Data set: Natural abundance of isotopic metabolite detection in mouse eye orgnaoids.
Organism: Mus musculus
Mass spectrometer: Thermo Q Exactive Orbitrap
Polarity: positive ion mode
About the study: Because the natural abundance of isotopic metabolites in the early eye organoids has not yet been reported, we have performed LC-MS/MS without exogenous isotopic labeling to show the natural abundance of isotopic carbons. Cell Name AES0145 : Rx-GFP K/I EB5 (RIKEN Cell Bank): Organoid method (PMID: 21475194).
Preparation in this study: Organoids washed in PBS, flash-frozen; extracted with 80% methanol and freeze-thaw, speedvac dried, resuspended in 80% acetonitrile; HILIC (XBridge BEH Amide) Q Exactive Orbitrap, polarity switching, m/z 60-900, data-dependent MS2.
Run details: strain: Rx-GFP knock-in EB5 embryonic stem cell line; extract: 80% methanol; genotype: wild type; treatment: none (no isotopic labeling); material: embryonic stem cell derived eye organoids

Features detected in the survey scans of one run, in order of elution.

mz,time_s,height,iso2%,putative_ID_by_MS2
83.0603,128,7.4e6,-,
105.0422,131,3.8e6,-,
77.0701,133,6.3e6,-,
64.0159,133,3.9e6,-,
81.0447,138,2.4e6,-,
174.1308,138,2.1e6,-,
90.0549,142,2.7e6,-,
146.1650,143,3.8e6,-,spermidine; C7H19N3 [M+H]+
165.0507,145,1.1e7,14,
203.2228,145,2.9e6,-,
181.0282,147,1.9e6,-,
206.0772,149,2.0e6,-,
146.0810,149,1.3e6,-,C6H12NO3+
132.1018,152,1.1e7,-,C6H14NO2+
118.0861,152,4.5e6,-,
116.0705,152,4.1e6,-,
136.0616,152,1.6e6,-,
114.0661,155,9.8e6,-,C4H8N3O+
492.3228,160,2.8e6,5,C28H47NO4P+
123.0551,172,7.3e6,-,
174.1309,172,2.0e6,-,
654.3299,176,4.3e6,7,
376.2584,184,4.4e6,-,
414.2146,184,3.7e6,-,
768.5343,184,1.3e6,-,
434.3117,184,1.2e6,-,
393.2853,186,3.0e7,3,
531.4070,186,8.8e6,5,
398.2406,186,2.0e6,-,
444.3312,187,1.9e6,-,
400.3049,187,1.4e6,-,
432.2372,189,1.8e7,3,
234.1850,189,8.0e6,-,C15H24NO+
415.2104,189,7.2e6,3,
453.1665,189,4.4e6,5,
437.1926,189,1.8e6,-,
473.2637,189,1.4e6,-,
488.3573,189,1.3e6,-,
134.0906,189,1.1e6,-,
236.1126,190,7.8e6,1,
208.1377,190,5.2e6,-,
159.0650,190,2.9e6,-,
532.3837,190,1.2e6,-,
404.2060,192,5.1e7,3,C22H30NO6+
387.1798,192,2.1e7,3,C22H27O6+
83.0603,192,1.4e7,-,
132.1018,192,1.1e7,-,C6H14NO2+
425.1353,192,9.3e6,5,
409.1613,192,3.5e6,-,
387.1912,192,2.9e6,23,
272.2582,192,2.7e6,-,
445.2324,192,2.4e6,4,
811.3052,192,1.1e6,-,
267.1224,192,1.1e6,-,
228.1956,195,4.2e6,-,C13H26NO2+
288.2530,197,7.1e6,-,Lauryl diethanolamide; C16H33NO3 [M+H]+
171.1490,202,1.7e6,-,C9H19N2O+
288.1988,204,1.6e6,-,
158.0599,205,1.5e6,-,
466.1744,207,1.6e6,-,
173.0708,209,1.9e6,-,
122.0963,209,1.5e6,-,
165.0507,210,5.2e6,-,
224.1278,210,1.7e6,-,C12H18NO3+
83.0603,212,1.1e7,-,
169.0759,214,3.9e6,-,
183.0915,214,1.4e6,-,
161.0708,217,2.6e6,-,C9H9N2O+
160.0755,220,1.5e7,-,
83.0603,220,1.2e7,-,
290.2685,222,1.9e8,1,C16H36NO3+
274.2737,222,1.7e8,1,C16H36NO2+
230.2475,222,1.4e8,-,C14H32NO+
312.3619,222,1.8e7,-,
496.3390,222,1.6e7,-,
368.4242,222,1.2e7,-,C25H54N+
522.3547,222,1.1e7,-,
524.3705,222,9.8e6,-,
732.5511,222,8.1e6,14,
186.2214,222,7.1e6,-,
363.2192,222,6.4e6,-,
300.2891,222,6.0e6,-,
394.2071,222,5.6e6,-,
758.5658,222,5.3e6,-,
340.3930,222,4.3e6,-,
704.5196,222,4.2e6,-,
284.3308,222,4.2e6,-,
258.2790,222,4.1e6,-,
480.3077,222,3.9e6,-,
760.5808,222,3.6e6,8,
223.1228,222,3.3e6,-,
706.5351,222,3.3e6,10,
265.1117,222,3.2e6,-,
786.5970,222,3.1e6,13,
678.5036,222,3.0e6,12,
730.5354,222,2.8e6,-,
302.3047,222,2.4e6,-,
318.2996,222,2.1e6,-,
466.3284,222,2.1e6,-,
482.3238,222,2.0e6,-,
784.5812,222,1.9e6,-,
332.3305,222,1.5e6,-,
520.3390,222,1.4e6,-,
144.0476,222,1.3e6,-,
438.2969,222,1.3e6,-,
756.5497,222,1.3e6,-,
265.1294,222,1.2e6,-,
165.0507,224,7.2e6,-,
203.2227,224,2.3e6,-,
197.0768,224,1.6e6,-,
300.2010,224,1.5e6,-,
146.0598,229,2.6e6,-,
146.1650,229,1.7e6,-,spermidine; C7H19N3 [M+H]+
123.0551,232,1.2e7,-,
77.0700,239,7.8e6,-,
146.0598,244,6.0e6,-,
90.0549,244,3.7e6,-,
192.1591,244,3.1e6,-,Triisopropanolamine; C9H21NO3 [M+H]+
195.1224,244,2.9e6,-,
146.1649,244,2.7e6,-,spermidine; C7H19N3 [M+H]+
239.1484,244,1.6e6,4,
77.0700,248,7.8e6,-,
118.0861,249,6.2e6,2,
116.0705,249,5.9e6,-,
126.0660,249,4.2e6,-,
74.0600,249,2.8e6,11,
90.0912,249,2.1e6,56,
165.0506,251,5.2e6,-,
136.0616,251,2.3e6,-,
86.0963,251,2.1e6,-,C5H12N+
146.0809,251,1.5e6,-,C6H12NO3+
72.0808,251,1.3e6,-,
123.0551,253,5.2e7,-,Nicotinamide; C6H6N2O [M+H]+
249.1342,253,1.2e6,-,
267.1448,265,3.1e6,-,
217.1043,265,1.1e6,-,
83.0603,266,1.2e7,-,
283.1218,266,1.6e6,5,
170.0809,271,4.3e6,-,C8H11NO3 [M+H]+
77.0700,276,7.1e6,-,
152.0704,276,1.8e6,-,
122.0811,276,1.2e6,-,
123.0551,295,2.9e7,-,
130.0861,295,1.6e6,-,C6H12NO2+
83.0603,296,1.2e7,-,
152.0704,300,8.6e6,-,C8H10NO2+
170.0729,300,1.3e6,-,
90.0912,301,1.6e6,-,
64.0159,301,1.4e6,-,
170.0898,303,1.2e6,-,
170.0748,305,1.4e6,-,
134.0599,308,1.4e6,-,
167.0928,309,1.8e6,-,
122.0810,309,1.1e6,-,
83.0603,311,1.3e7,-,
152.0704,311,1.0e7,-,C8H10NO2+
208.1376,311,5.0e6,-,
134.0905,311,1.3e6,-,
81.0447,313,1.9e6,-,
77.0700,314,5.3e6,-,
122.0810,314,1.1e6,-,
114.0661,316,1.2e7,-,C4H8N3O+
174.1306,318,2.2e6,-,
170.0734,318,1.6e6,-,
170.0808,319,2.4e8,-,C8H11NO3 [M+H]+
83.0603,319,1.3e7,-,
152.0704,319,1.2e7,-,C8H10NO2+
347.1400,319,2.6e6,-,
134.0599,319,1.6e6,-,
64.0159,319,1.5e6,-,
192.0627,319,1.4e6,-,
170.0869,321,1.2e6,-,
83.0603,323,1.2e7,-,
77.0700,324,5.0e6,-,
167.0927,328,1.6e7,-,C7H11N4O+
146.1650,338,2.5e6,-,spermidine; C7H19N3 [M+H]+
165.0509,343,7.0e6,-,
206.0771,343,1.4e6,-,
167.0927,345,2.9e7,-,C7H11N4O+
86.0963,345,1.8e6,-,C5H12N+
122.0810,345,1.3e6,-,
181.1080,346,1.9e6,-,
171.1488,359,3.5e6,-,
202.1798,359,2.9e6,-,4-Hydroxy-1-(2-hydroxyethyl)-2;2;6;6-tetramethylpiperidine; C11H23NO2 [M+H]+
137.0456,370,1.7e6,-,
90.0549,372,4.5e6,-,
83.0604,376,1.1e7,-,
77.0701,376,6.2e6,-,
74.0600,376,1.9e6,-,
136.0617,377,3.5e6,-,
123.0552,379,1.3e7,-,
263.0959,379,1.1e7,4,C12H15N4OS+
83.0603,379,1.1e7,-,
208.1376,379,4.5e6,-,
134.0906,379,1.6e6,-,
137.0456,382,5.6e6,-,
136.0616,382,3.3e6,-,
90.0913,382,2.2e6,-,
192.1427,382,1.1e6,-,
146.1174,391,1.9e6,-,C7H16NO2+
132.1018,396,1.9e7,-,C6H14NO2+
90.0549,397,5.7e6,-,
83.0603,406,7.7e6,-,
158.1537,406,1.7e6,-,C9H20NO+
136.0616,409,2.6e6,-,
132.1018,414,2.1e7,-,C6H14NO2+
185.1647,416,1.8e6,-,C10H21N2O+
130.0862,417,1.5e6,-,C6H12NO2+
123.0551,427,8.5e6,-,
713.0642,427,4.9e6,79,
711.0672,427,4.3e6,-,
165.1134,427,2.6e6,-,
717.0582,427,2.1e6,-,
709.0702,427,2.1e6,-,
70.0651,427,1.8e6,-,
166.0859,429,1.8e8,-,
120.0806,429,5.3e7,-,C8H10N+
130.0973,429,2.7e7,-,C5H12N3O+
112.0504,429,4.1e6,-,
112.0868,429,2.4e6,-,
166.0859,434,4.7e8,-,C9H11NO2 [M+H]+
120.0806,434,1.4e8,-,C8H10N+
205.0968,434,1.3e8,-,Tryptophan; C11H12N2O2 [M+H]+
188.0703,434,6.0e7,1,
104.1066,434,2.1e7,-,
152.0565,434,1.1e7,1,
118.0650,434,3.4e6,5,
149.0594,434,2.4e6,-,
144.0805,434,2.1e6,-,
159.0915,434,2.1e6,-,
190.0857,434,2.0e6,-,
131.0492,434,1.8e6,-,
167.0833,434,1.8e6,-,
103.0542,434,1.7e6,-,
146.0598,434,1.7e6,-,
137.0456,434,1.7e6,-,
243.0526,434,1.7e6,8,
132.0809,434,1.4e6,-,
130.0650,434,1.2e6,-,
86.0963,436,1.6e7,-,
90.0912,436,2.6e6,-,
166.0781,437,2.8e6,-,
207.1123,437,2.4e6,-,
132.0947,437,1.3e6,-,
166.0756,437,1.1e6,-,
104.1068,442,3.8e8,-,
105.1102,442,2.2e7,-,
243.1829,442,1.8e7,31,
132.0963,442,2.6e6,-,
77.0701,444,3.8e6,-,
90.0912,444,2.3e6,-,
104.1097,444,2.2e6,-,
83.0603,445,5.7e6,-,
86.0963,447,6.8e7,-,
77.0700,447,4.7e6,-,
166.0790,448,3.2e6,-,
166.0917,448,2.5e6,-,
209.0916,448,2.5e6,-,
166.0954,448,1.2e6,-,
90.0549,450,8.9e6,-,
132.0963,450,4.4e6,-,
203.2227,453,6.9e6,-,
114.0661,453,5.5e6,-,
166.0802,453,2.0e6,-,
103.0541,453,1.4e6,-,
86.0963,455,8.7e7,-,C5H12N+
234.1484,455,1.4e6,-,
173.1281,457,6.1e6,-,
132.1098,458,1.3e6,-,
132.1017,460,9.4e8,-,C6H14NO2+
86.0963,460,1.3e8,-,C5H12N+
87.0997,460,6.8e6,-,
123.0552,460,5.9e6,-,
133.0991,460,3.1e6,-,
244.0923,460,2.2e6,-,
112.0504,460,1.7e6,-,
132.0965,461,7.4e6,-,
132.0974,461,6.1e6,-,
114.0661,461,5.1e6,-,C4H8N3O+
132.1084,461,2.6e6,56,
186.1486,461,2.3e6,-,
218.1205,461,1.2e6,-,
90.0912,465,4.0e6,-,
158.1173,468,3.0e6,-,
69.0699,468,1.3e6,-,
132.0976,471,5.5e6,-,
123.0552,471,5.5e6,-,
86.0963,473,1.2e8,-,C5H12N+
130.0500,473,4.7e6,-,
146.0268,473,1.7e6,-,
147.0762,474,3.9e6,-,
155.0723,474,1.5e6,-,
220.1360,474,1.5e6,-,
86.0963,476,1.1e8,-,
200.1642,476,7.3e6,-,C11H22NO2+
129.0659,476,4.5e6,-,C5H9N2O2+
201.1326,476,2.2e6,-,
237.0864,476,1.3e6,-,
220.1176,478,8.3e7,1,pantothenic acid; C9H17NO5 [M+H]+
104.0527,478,3.0e6,-,
114.1277,478,1.8e6,-,
202.1070,478,1.3e6,-,
242.0994,479,3.3e6,-,
139.0975,481,7.0e6,-,
90.0912,481,6.7e6,-,
140.0815,481,3.3e6,-,
163.0975,481,1.8e6,-,
461.1968,481,1.3e6,-,
255.1186,481,1.1e6,21,
265.1113,483,1.5e8,4,C12H17N4OS+
122.0712,483,2.7e7,-,C6H8N3+
144.0475,483,1.2e7,4,
112.1120,483,1.4e6,-,
165.0507,484,5.1e6,14,
258.0735,484,4.3e6,8,
104.0705,484,2.5e6,-,C4H10NO2+
128.0705,484,1.6e6,-,
266.1091,484,1.4e6,-,
181.0280,484,1.3e6,-,
150.0581,486,9.5e7,4,Methionine; C5H11NO2S [M+H]+
116.0705,486,2.3e7,3,
90.0549,486,1.8e7,2,
106.0862,486,1.6e7,1,
133.0315,486,1.5e7,-,
77.0700,486,7.8e6,-,
83.0603,486,6.4e6,-,
139.0863,486,3.6e6,-,
136.0615,486,3.5e6,-,
130.0863,486,3.5e6,-,
93.0649,486,3.3e6,-,
104.0527,486,2.8e6,-,
136.0754,486,2.4e6,-,
221.0917,486,2.0e6,-,
146.0809,486,1.8e6,-,
70.0652,486,1.3e6,-,
90.0913,487,8.3e6,-,
203.2228,489,2.4e7,-,
146.1650,489,4.6e6,-,
129.1386,489,1.3e6,-,
215.2227,489,1.2e6,-,
166.9505,491,2.6e7,-,
136.9400,491,2.3e7,-,
90.0549,492,1.5e7,-,
112.8956,492,1.4e7,-,
72.0808,492,1.4e7,-,
114.8928,492,4.9e6,-,
225.9697,494,1.2e7,13,
208.0134,494,1.1e7,11,
114.0662,494,7.1e6,-,C4H8N3O+
123.0552,494,6.4e6,-,
92.0890,494,1.1e6,-,
182.0810,495,6.3e7,1,C9H12NO3+
165.0544,495,6.6e6,-,
136.0755,495,6.1e6,-,
323.9464,495,1.4e6,25,
123.0440,495,1.3e6,-,
84.0443,495,1.2e6,-,
166.9505,499,4.1e7,15,
138.9381,499,9.7e6,-,
206.9817,499,1.1e6,-,
169.9606,500,3.1e6,-,
305.9900,500,1.1e6,21,
72.0808,502,3.2e7,-,
133.1053,502,8.8e6,-,
94.9295,502,1.5e6,-,
118.0905,502,1.4e6,-,
166.9505,503,3.6e7,-,
118.0861,507,1.8e8,-,C5H12NO2+
72.0808,507,3.0e7,-,
119.0895,507,9.8e6,-,
90.0913,507,5.1e6,-,
349.0321,508,5.0e6,-,
159.1126,508,1.9e6,-,
176.8751,508,1.6e6,-,
118.0820,508,1.3e6,-,
257.9926,510,3.1e7,13,
264.9274,510,2.7e6,-,
362.9039,510,2.3e6,28,
413.0269,510,2.2e6,21,
447.0090,510,1.9e6,32,
321.9849,510,1.7e6,-,
511.0039,510,1.2e6,24,
136.9400,511,1.1e8,15,
193.9978,511,9.4e7,15,
234.9169,511,4.1e7,21,
332.8936,511,2.5e7,27,
291.9746,511,1.9e7,18,
389.9512,511,9.5e6,25,
112.8957,511,8.4e6,-,
104.1069,511,7.2e6,-,
430.8703,511,4.0e6,39,
355.9691,511,3.5e6,19,
205.9614,511,3.3e6,14,
487.9282,511,2.8e6,40,
453.9462,511,2.3e6,29,
528.8476,511,2.0e6,36,
165.9666,511,1.6e6,-,
585.9048,511,1.5e6,42,
295.9481,511,1.2e6,24,
79.9896,515,9.8e6,8,
